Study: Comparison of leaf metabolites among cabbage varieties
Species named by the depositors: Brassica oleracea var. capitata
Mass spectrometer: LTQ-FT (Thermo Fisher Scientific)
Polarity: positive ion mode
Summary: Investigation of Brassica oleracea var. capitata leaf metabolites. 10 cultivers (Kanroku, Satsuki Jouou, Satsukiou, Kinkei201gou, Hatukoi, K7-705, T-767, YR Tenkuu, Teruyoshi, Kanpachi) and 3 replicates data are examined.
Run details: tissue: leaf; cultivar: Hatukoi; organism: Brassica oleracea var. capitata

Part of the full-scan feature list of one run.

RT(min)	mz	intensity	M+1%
6.73	242.083	1.7e4	-
6.73	198.097	9.2e3	-
6.76	266.232	3.5e4	-
6.76	242.077	2.7e4	-
6.76	235.182	2.1e4	-
6.76	391.283	9.7e3	-
6.78	1139.651	4.3e4	-
6.78	263.014	2.5e4	-
6.78	611.287	2.3e4	-
6.78	381.035	2.1e4	-
6.78	263.011	1.9e4	-
6.78	610.260	1.4e4	-
6.78	258.110	8.8e3	-
6.81	236.184	2.9e4	-
6.81	540.946	1.9e4	-
6.81	811.919	1.9e4	-
6.81	625.275	1.4e4	-
6.84	309.998	1.2e4	-
6.87	249.206	3.5e4	-
6.95	1495.756	5.3e4	-
6.95	1103.701	4.2e4	-
6.95	223.518	3.2e4	-
6.95	223.516	2.7e4	-
6.95	379.029	1.4e4	-
6.98	263.142	5.6e4	-
6.98	1218.773	5.4e4	-
6.98	379.038	4.9e4	21
6.98	377.068	4.4e4	-
6.98	159.111	4.3e4	-
6.98	382.029	1.8e4	-
7.06	1101.617	1.5e4	-
7.16	1140.653	2.4e4	-
7.16	266.232	2.2e4	-
7.16	251.069	2.0e4	-
7.19	235.179	5.1e4	14
7.19	379.038	4.6e4	-
7.19	610.273	1.8e4	-
7.22	540.611	3.2e4	-
7.22	198.185	9.0e3	-
7.28	147.076	2.0e4	-
7.28	294.264	1.6e4	-
7.28	379.029	8.1e3	-
7.31	360.149	3.9e4	-
7.31	376.042	2.7e4	-
7.31	1118.646	1.0e4	-
7.34	236.184	4.0e4	-
7.34	811.401	1.8e4	-
7.34	381.035	1.8e4	-
7.34	610.211	1.5e4	-
7.34	1146.751	1.2e4	-
7.39	377.041	5.5e4	-
7.39	1139.649	2.8e4	-
7.39	147.076	2.3e4	-
7.39	1123.676	1.9e4	-
7.39	242.087	1.1e4	-
7.39	223.516	1.0e4	-
7.45	410.037	1.1e4	-
7.47	360.150	4.4e4	-
7.51	612.207	2.5e4	-
7.51	818.411	2.4e4	-
7.51	469.353	1.4e4	-
7.51	309.997	1.1e4	-
7.51	410.037	7.8e3	-
7.54	249.206	2.3e4	-
7.54	150.058	1.3e4	-
7.54	377.032	1.1e4	-
7.54	360.141	8.1e3	-
7.57	235.183	2.1e4	-
7.57	610.295	1.2e4	-
7.57	198.185	1.2e4	-
7.65	810.398	4.2e4	-
7.65	150.058	1.6e4	-
7.65	810.436	1.1e4	-
7.70	210.060	2.2e4	-
7.76	308.091	1.9e4	-
7.76	230.990	1.9e4	-
7.76	381.035	1.7e4	-
7.76	427.016	1.1e4	-
7.76	309.997	1.0e4	-
7.76	1147.756	8.2e3	-
7.79	409.018	1.7e4	-
7.79	811.904	1.0e4	-
7.79	195.087	8.8e3	-
7.84	382.028	1.3e4	-
7.84	207.159	8.4e3	-
7.86	294.263	1.1e4	-
7.86	308.000	1.1e4	-
7.86	626.277	9.0e3	-
7.86	552.176	8.9e3	-
7.89	619.044	1.2e4	-
7.89	198.185	9.5e3	-
7.92	427.017	1.2e4	-
7.95	230.990	2.3e4	-
7.95	1104.703	7.9e3	-
7.98	324.207	1.1e4	-
8.01	437.972	2.3e4	-
8.01	906.428	1.6e4	92
8.06	438.980	2.0e4	-
8.06	224.185	1.2e4	-
8.09	266.232	4.2e4	-
8.09	249.206	1.9e4	-
8.09	379.967	9.1e3	-
8.12	236.184	3.0e4	-
8.12	409.019	3.0e4	-
8.12	402.087	2.2e4	-
8.12	159.113	1.3e4	-
8.15	438.980	2.0e4	-
8.15	294.264	1.0e4	-
8.18	380.037	9.2e3	-
8.20	210.058	1.6e4	-
8.20	907.430	9.2e3	-
8.23	402.087	2.1e4	-
8.23	310.113	1.0e4	-
8.28	409.019	2.4e4	-
8.28	249.206	2.2e4	-
8.28	308.091	1.6e4	-
8.28	351.013	9.9e3	-
8.31	210.061	5.8e4	-
8.31	378.039	3.0e4	-
8.31	230.990	1.5e4	-
8.31	329.006	1.1e4	-
8.31	223.516	8.1e3	-
8.34	236.184	3.3e4	-
8.37	540.612	2.6e4	-
8.37	381.035	1.6e4	-
8.43	437.972	1.5e4	-
8.46	159.113	1.7e4	-
8.46	382.029	1.2e4	-
8.51	198.185	9.7e3	-
8.57	540.946	2.1e4	-
8.60	210.061	2.9e4	-
8.60	441.066	2.3e4	-
8.60	612.290	7.7e3	-
8.63	224.185	1.2e4	-
8.66	159.113	1.4e4	-
8.70	308.000	1.0e4	-
8.75	360.150	1.1e4	-
8.78	381.035	1.5e4	-
8.78	391.284	1.2e4	-
8.78	382.029	1.1e4	-
8.78	541.281	9.7e3	-
8.85	159.112	9.6e3	-
8.88	249.206	2.0e4	-
8.88	198.185	9.2e3	-
8.91	308.091	2.6e4	-
8.91	377.068	9.7e3	-
8.96	308.000	1.0e4	-
8.99	235.183	1.6e4	-
8.99	224.185	1.0e4	-
8.99	1104.704	8.3e3	-
9.03	1147.756	1.2e4	-
9.03	324.207	1.1e4	-
9.03	391.283	9.8e3	-
9.09	171.076	1.4e4	-
9.12	540.612	2.7e4	-
9.17	382.029	1.1e4	-
9.17	294.263	9.5e3	-
9.21	266.232	3.9e4	14
9.21	378.039	2.4e4	-
9.21	381.035	1.7e4	-
9.21	259.092	1.0e4	-
9.24	1124.679	1.0e4	-
9.24	324.207	1.0e4	-
9.30	210.061	1.5e4	-
9.30	198.185	1.0e4	-
9.33	469.353	2.5e4	-
9.33	309.997	1.0e4	-
9.37	259.092	9.7e3	-
9.42	1123.676	1.6e4	-
9.45	382.029	1.3e4	-
9.45	1121.731	8.2e3	-
9.48	224.185	1.3e4	-
9.48	210.061	9.2e3	-
9.54	391.284	1.4e4	-
9.54	171.076	1.2e4	-
9.58	224.185	1.2e4	-
9.58	171.076	1.0e4	-
9.61	469.353	3.1e4	-
9.61	612.208	1.9e4	-
9.61	195.088	8.0e3	-
9.66	294.264	1.0e4	-
9.69	753.065	8.8e3	-
9.76	1146.753	1.8e4	-
9.76	324.207	1.0e4	-
9.76	1118.644	9.7e3	-
9.76	198.185	9.4e3	-
9.88	198.185	1.1e4	-
9.91	469.353	3.5e4	46
9.91	610.210	1.4e4	-
9.91	812.415	1.1e4	-
9.91	268.061	7.8e3	-
9.94	551.351	1.9e4	-
9.97	224.185	1.3e4	-
10.00	309.997	7.7e3	-
10.03	1495.750	2.2e4	-
10.03	223.517	1.9e4	-
10.03	324.207	1.1e4	-
10.03	223.515	9.2e3	-
10.03	377.046	8.5e3	-
10.03	609.236	7.9e3	-
10.06	377.064	2.5e4	-
10.06	171.076	9.7e3	-
10.10	236.184	3.1e4	-
10.10	266.232	3.1e4	-
10.14	249.206	1.7e4	-
10.17	437.972	3.0e4	-
10.17	294.264	1.1e4	-
10.17	195.087	7.9e3	-
10.20	381.035	1.6e4	-
10.20	322.076	1.2e4	-
10.23	210.059	3.8e4	-
10.23	631.007	1.3e4	-
10.23	907.427	1.0e4	-
10.25	437.972	4.8e4	-
10.25	409.016	1.9e4	-
10.25	234.060	1.8e4	-
10.25	402.077	1.2e4	-
10.25	409.008	1.2e4	-
10.25	619.057	1.0e4	-
10.25	193.034	9.7e3	-
10.25	801.307	9.5e3	-
10.25	786.142	8.9e3	-
10.28	438.980	5.1e4	-
10.28	601.045	2.1e4	-
10.28	402.083	1.8e4	-
10.28	322.077	1.2e4	-
10.33	210.058	3.0e4	-
10.33	906.428	1.8e4	100
10.33	294.263	9.1e3	-
10.33	223.517	7.8e3	-
10.39	281.008	1.0e4	-
10.39	224.185	9.5e3	-
10.39	812.420	9.4e3	-
10.41	381.035	1.5e4	-
10.44	324.207	9.7e3	-
10.48	469.353	2.7e4	-
10.48	540.946	1.8e4	-
10.48	198.185	9.7e3	-
10.48	224.185	9.3e3	-
10.51	249.206	1.6e4	-
10.59	164.074	8.2e3	-
10.62	469.353	3.6e4	-
10.66	551.351	1.9e4	-
10.69	171.076	1.6e4	-
10.69	382.029	1.1e4	-
10.69	198.185	8.2e3	-
10.74	249.206	1.5e4	-
10.77	610.274	1.4e4	-
10.77	294.264	9.6e3	-
10.84	249.206	1.6e4	-
10.84	381.035	1.6e4	-
10.84	259.088	1.3e4	-
10.84	332.131	1.0e4	-
10.87	332.134	4.3e4	-
10.87	259.091	1.6e4	-
10.87	309.997	1.0e4	-
10.87	1495.756	8.8e3	-
10.90	171.076	4.1e4	-
10.90	391.284	1.1e4	-
10.90	324.207	8.6e3	-
10.93	380.040	8.9e3	-
11.07	540.611	3.2e4	-
11.07	391.284	1.2e4	-
11.07	294.264	1.0e4	-
11.07	198.185	8.2e3	-
11.11	249.206	1.4e4	-
11.14	551.852	1.5e4	-
11.14	324.206	8.1e3	-
11.19	198.185	1.0e4	-
11.22	308.091	8.9e3	-
11.25	551.351	1.8e4	27
11.28	307.081	2.5e4	-
11.28	307.077	1.9e4	-
11.28	307.585	1.8e4	-
11.28	613.149	9.8e3	-
11.28	334.149	8.5e3	-
11.31	613.159	5.6e4	15
11.31	391.284	1.1e4	-
11.31	307.086	8.9e3	-
11.38	236.184	3.1e4	-
11.38	382.029	1.0e4	-
11.42	249.206	1.6e4	-
11.42	324.207	1.4e4	-
11.45	266.232	3.6e4	-
11.45	470.356	2.3e4	-
11.45	198.185	8.6e3	-
11.45	182.081	8.6e3	-
11.52	381.035	1.4e4	-
11.55	391.283	9.8e3	-
11.64	469.353	4.1e4	-
11.64	249.206	1.4e4	-
11.64	182.081	1.2e4	-
11.64	541.281	9.9e3	-
11.64	610.296	9.5e3	-
11.67	391.284	9.6e3	-
11.67	379.033	9.1e3	-
11.67	268.061	8.8e3	-
11.71	811.905	1.1e4	-
11.71	224.185	1.1e4	-
11.71	755.062	8.6e3	-
11.74	198.185	1.0e4	-
11.74	1119.646	7.7e3	-
11.77	173.126	1.5e4	-
11.77	610.274	1.2e4	-
11.81	380.033	6.0e4	-
11.81	324.207	8.6e3	-
11.81	751.068	8.6e3	-
11.81	1140.654	8.2e3	-
11.86	249.206	1.3e4	-
11.86	614.205	7.9e3	-
11.89	540.612	2.7e4	-
11.93	1146.753	2.7e4	67
11.93	610.211	1.9e4	-
11.93	1124.680	1.1e4	-
11.96	379.038	4.9e4	-
11.96	266.232	2.9e4	-
11.96	381.035	1.9e4	-
11.96	376.046	9.7e3	-
11.96	541.281	8.0e3	-
11.99	236.184	3.7e4	-
11.99	377.032	9.2e3	-
11.99	812.421	8.7e3	-
12.03	223.520	1.2e4	-
12.11	173.127	6.2e4	-
12.11	173.129	5.0e4	-
12.11	132.101	1.9e4	-
12.13	609.270	4.8e4	-
12.13	132.102	4.4e4	-
12.13	1232.789	3.9e4	94
12.13	380.300	2.9e4	-
12.13	132.101	1.6e4	-
12.13	223.516	1.2e4	-
12.16	319.149	2.6e4	-
12.16	382.029	1.8e4	-
12.16	811.401	1.5e4	-
12.19	263.140	4.7e4	-
12.19	182.080	3.8e4	-
12.19	378.039	3.2e4	-
12.19	263.137	3.0e4	-
12.19	338.253	1.4e4	-
12.21	377.037	2.0e4	-
12.21	1495.765	1.9e4	-
12.24	434.202	3.7e4	-
12.24	282.137	3.5e4	-
12.24	319.150	1.7e4	-
12.24	177.105	1.5e4	-
12.27	379.038	4.7e4	-
12.27	297.037	2.2e4	-
12.31	664.229	1.6e4	-
12.31	1101.619	1.4e4	-
12.31	818.413	1.4e4	-
12.31	297.034	1.2e4	-
12.31	296.033	9.4e3	-
12.34	268.104	4.1e4	-
12.34	376.042	2.5e4	-
12.34	381.035	2.5e4	-
12.34	610.274	2.1e4	-
12.34	249.206	1.6e4	-
12.34	324.207	8.4e3	-
12.41	469.353	3.6e4	-
12.41	610.211	2.5e4	-
12.41	224.185	8.6e3	-
12.44	266.232	2.2e4	-
12.47	253.128	3.8e4	-
12.47	132.101	1.8e4	-
12.47	198.185	1.1e4	-
12.50	416.194	5.9e4	-
12.50	173.126	4.0e4	-
12.50	164.074	3.7e4	-
12.50	811.401	1.6e4	-
12.50	753.065	1.6e4	-
12.50	223.515	1.0e4	-
12.50	610.295	1.0e4	-
12.55	1232.790	5.0e4	55
12.55	164.072	9.8e3	-
12.58	173.126	5.4e4	-
12.58	173.129	3.9e4	-
12.58	380.300	3.3e4	-
12.58	818.913	1.7e4	-
12.60	249.206	1.5e4	-
12.63	469.339	8.0e3	-
12.66	470.356	2.4e4	-
12.66	1118.656	9.2e3	-
12.69	612.208	3.5e4	45
12.69	381.035	1.6e4	-
12.73	1146.753	3.4e4	74
12.77	298.186	4.5e4	-
12.77	236.184	3.5e4	-
12.77	223.518	8.0e3	-
12.80	253.124	3.7e4	-
12.80	249.206	1.5e4	-
12.80	1140.654	1.1e4	-
12.80	626.278	7.7e3	-
12.83	470.356	2.8e4	-
12.86	308.000	8.5e3	-
12.89	342.140	1.8e4	-
12.89	224.185	1.3e4	-
12.89	268.061	1.2e4	-
12.92	469.353	5.6e4	-
12.92	796.272	2.0e4	25
